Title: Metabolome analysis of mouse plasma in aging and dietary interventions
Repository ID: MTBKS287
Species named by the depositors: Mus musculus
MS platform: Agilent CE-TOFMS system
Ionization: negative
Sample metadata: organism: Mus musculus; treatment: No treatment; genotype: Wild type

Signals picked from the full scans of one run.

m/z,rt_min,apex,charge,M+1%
60.835,23.80,2.8e3,-,-
60.963,23.80,2.4e3,-,-
61.254,23.81,2.2e3,-,-
61.509,23.81,1.7e3,-,-
120.606,23.82,3.2e3,-,-
92.588,23.82,1.8e3,-,-
121.201,23.83,2.2e3,-,-
118.438,23.83,2.0e3,-,-
120.389,23.85,4.4e3,-,-
60.464,23.85,4.3e3,-,-
61.089,23.86,3.2e3,-,-
66.000,23.86,1.3e3,-,-
120.753,23.89,2.8e3,-,-
61.344,23.89,2.0e3,-,-
60.654,23.90,3.3e3,-,-
120.862,23.90,2.8e3,-,-
60.954,23.90,2.4e3,-,-
121.310,23.90,2.1e3,-,-
118.957,23.91,1.7e3,-,-
144.991,23.92,2.1e3,-,-
94.991,23.92,1.4e3,-,-
64.990,23.92,1.4e3,-,-
58.971,23.94,4.5e3,-,-
118.628,23.94,1.7e3,-,-
150.043,23.94,1.3e3,-,-
118.464,23.95,2.1e3,-,-
61.326,23.95,1.9e3,-,-
92.342,23.96,3.1e3,-,-
121.701,23.96,1.4e3,-,-
122.046,23.97,2.7e3,3,38
106.021,23.97,1.8e3,-,-
118.413,24.00,2.0e3,-,-
118.824,24.00,1.6e3,-,-
119.904,24.03,7.4e3,-,-
58.611,24.03,3.9e3,-,-
61.089,24.03,3.0e3,-,-
61.153,24.03,2.6e3,-,-
121.265,24.03,2.0e3,-,-
73.030,24.03,1.4e3,-,-
118.349,24.04,2.0e3,-,-
61.303,24.04,2.0e3,-,-
121.291,24.04,2.0e3,-,-
77.022,24.04,1.6e3,-,-
72.994,24.04,1.3e3,-,-
124.035,24.05,1.6e3,-,-
61.920,24.05,1.3e3,-,-
121.489,24.06,1.7e3,-,-
61.381,24.09,2.0e3,-,-
144.996,24.09,1.9e3,-,-
120.516,24.10,3.6e3,-,-
60.310,24.11,5.3e3,-,-
60.654,24.12,3.3e3,-,-
122.036,24.12,2.4e3,-,-
118.805,24.12,1.6e3,-,-
62.131,24.12,1.3e3,-,-
60.898,24.13,2.7e3,-,-
150.043,24.13,1.5e3,-,-
60.184,24.14,6.8e3,-,-
92.570,24.14,1.9e3,-,-
123.991,24.14,1.6e3,-,-
94.995,24.14,1.5e3,-,-
61.851,24.14,1.5e3,-,-
194.989,24.15,2.1e3,-,-
60.563,24.16,3.6e3,-,-
61.385,24.18,2.0e3,-,-
60.717,24.19,3.2e3,-,-
118.653,24.19,1.7e3,-,-
60.156,24.20,7.1e3,-,-
58.972,24.20,4.4e3,-,-
60.238,24.21,5.8e3,-,-
58.713,24.22,4.0e3,-,-
60.772,24.23,2.8e3,-,-
60.845,24.23,2.6e3,-,-
118.261,24.23,1.9e3,-,-
92.749,24.23,1.4e3,-,-
61.563,24.25,1.8e3,-,-
118.615,24.26,1.8e3,-,-
682.031,24.28,1.4e3,-,-
121.984,24.28,1.3e3,-,-
60.926,24.29,2.6e3,-,-
61.426,24.29,1.9e3,-,-
61.527,24.29,1.6e3,-,-
94.992,24.29,1.5e3,-,-
92.687,24.29,1.4e3,-,-
121.175,24.30,2.3e3,-,-
118.921,24.30,1.7e3,-,-
118.742,24.31,1.6e3,-,-
118.876,24.31,1.5e3,-,-
120.173,24.32,6.9e3,-,-
60.790,24.32,3.1e3,-,-
60.260,24.33,5.8e3,-,-
118.502,24.33,1.8e3,-,-
58.909,24.34,3.9e3,-,-
121.214,24.34,2.2e3,-,-
144.991,24.34,2.1e3,-,-
61.938,24.34,1.3e3,-,-
124.035,24.35,1.7e3,-,-
118.723,24.35,1.6e3,-,-
194.984,24.36,2.4e3,-,-
121.394,24.36,1.9e3,-,-
